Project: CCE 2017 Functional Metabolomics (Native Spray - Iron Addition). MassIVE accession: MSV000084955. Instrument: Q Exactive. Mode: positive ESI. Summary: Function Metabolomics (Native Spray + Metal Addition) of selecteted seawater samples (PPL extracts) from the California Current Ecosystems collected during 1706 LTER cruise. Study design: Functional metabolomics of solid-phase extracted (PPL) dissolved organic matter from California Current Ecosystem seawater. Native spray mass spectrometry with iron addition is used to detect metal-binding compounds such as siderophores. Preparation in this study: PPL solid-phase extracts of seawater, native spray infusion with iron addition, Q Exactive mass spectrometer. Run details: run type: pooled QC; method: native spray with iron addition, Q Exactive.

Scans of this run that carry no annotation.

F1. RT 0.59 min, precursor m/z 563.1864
ProductMz    Rel. Int.
285.1014     62
303.1120     100
326.1277     12
563.1839     4

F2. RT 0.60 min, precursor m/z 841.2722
ProductMz    Rel. Int.
285.1013     69
303.1121     100
326.1281     10
563.1867     22

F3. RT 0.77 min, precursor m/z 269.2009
ProductMz    Rel. Int.
113.9640     13
131.9744     13
140.9871     4
141.0109     9
149.9849     4
157.0059     27
185.0009     55
223.0641     5
254.1774     3
269.2012     100

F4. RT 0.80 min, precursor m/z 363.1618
ProductMz    Rel. Int.
85.0766      99
90.9771      16
158.9642     8
219.0567     7
279.0933     100

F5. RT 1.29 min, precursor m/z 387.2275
ProductMz    Rel. Int.
268.0966     100
286.1072     45
314.1384     13

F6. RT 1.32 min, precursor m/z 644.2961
ProductMz    Rel. Int.
268.0965     100
286.1071     41
314.1383     28

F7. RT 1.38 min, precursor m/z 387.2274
ProductMz    Rel. Int.
268.0967     100
286.1073     46
314.1385     13

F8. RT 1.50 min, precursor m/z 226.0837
ProductMz    Rel. Int.
98.9616      6
114.9565     48
115.9642     30
116.9720     39
117.9798     69
132.9668     24
133.9745     8
139.9878     17
140.9956     16
143.9588     24
161.9694     100
179.9799     8
184.9854     13
226.0836     46

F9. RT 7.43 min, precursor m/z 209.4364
ProductMz    Rel. Int.
84.9603      100
85.9636      19
102.9707     19
120.9810     4
125.9863     10
126.9898     6
143.9968     26
145.0006     18
186.9653     7

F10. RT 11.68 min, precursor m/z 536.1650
ProductMz    Rel. Int.
91.0580      11
149.0449     12
167.0554     31
225.0435     5
239.0952     8
281.0511     10
283.0302     7
299.0616     100
318.7918     6
336.8031     6
344.9768     15
359.0279     8
415.0362     13
489.8048     6

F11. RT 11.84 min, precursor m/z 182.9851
ProductMz    Rel. Int.
90.9482      7
112.0873     4
113.9640     100
118.9676     11
131.9743     40
141.9585     19
141.9831     5
154.9903     8
159.9691     22
182.9856     4

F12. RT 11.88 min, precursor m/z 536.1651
ProductMz    Rel. Int.
91.0579      10
149.0448     11
167.0554     26
239.0947     7
281.0504     12
283.0312     7
299.0616     100
318.7926     7
336.8023     7
344.9766     15
359.0287     9
415.0365     12
471.7955     7
489.8065     8

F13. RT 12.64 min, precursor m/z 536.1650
ProductMz    Rel. Int.
91.0578      11
149.0451     16
167.0555     29
239.0955     8
281.0516     12
283.0299     7
299.0614     100
318.7921     12
336.8029     10
344.9769     15
359.0276     8
415.0375     11
471.7967     8
489.8076     12

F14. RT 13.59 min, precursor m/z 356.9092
ProductMz    Rel. Int.
84.9601      4
90.9772      100
220.9346     78
288.9220     34
310.9004     16

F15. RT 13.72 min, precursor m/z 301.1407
ProductMz    Rel. Int.
164.9202     5
195.9589     5
197.8916     5
208.8830     18
208.9256     5
226.8937     34
236.8783     40
236.9199     18
240.2326     6
253.8814     8
254.8886     62
254.9303     15
277.9038     5
301.1408     100

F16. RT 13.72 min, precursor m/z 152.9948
ProductMz    Rel. Int.
79.9970      7
88.0047      17
88.9528      20
89.0024      100
98.0077      32
100.0148     17
101.0117     15
111.9686     96
112.0182     17
117.9597     24
129.9790     40
135.9701     14
140.9754     8
152.9947     5

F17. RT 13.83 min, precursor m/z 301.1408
ProductMz    Rel. Int.
84.9603      3
164.9203     9
197.8906     4
208.8836     10
208.9260     4
226.8937     19
236.8781     27
236.9201     10
240.2320     8
253.8796     4
254.8882     43
254.9343     7
277.9035     5
301.1410     100

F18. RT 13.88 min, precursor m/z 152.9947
ProductMz    Rel. Int.
88.0048      9
88.9529      20
89.0025      49
98.0077      18
100.0148     9
101.0114     8
111.9687     100
112.0184     7
117.9598     12
129.9790     37
135.9701     7
140.9755     4

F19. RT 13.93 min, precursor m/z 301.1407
ProductMz    Rel. Int.
164.9205     11
197.8909     5
198.8917     3
208.8830     10
226.8936     17
236.8781     27
236.9220     9
240.2321     9
245.0789     4
253.8813     4
254.8885     35
254.9366     7
277.9018     3
301.1408     100

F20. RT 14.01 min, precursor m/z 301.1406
ProductMz    Rel. Int.
84.9602      3
164.9199     11
208.8831     10
216.9012     3
226.8941     17
236.8773     22
236.9214     7
240.2321     8
245.0780     6
253.8815     4
254.8880     35
254.9348     4
277.8985     4
301.1408     100

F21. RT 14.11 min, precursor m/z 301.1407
ProductMz    Rel. Int.
164.9206     17
197.8902     5
208.8830     7
215.9015     4
226.8934     15
236.8777     20
236.9194     6
240.2321     10
245.0784     5
253.8816     5
254.8879     29
254.9367     7
277.8994     8
301.1407     100
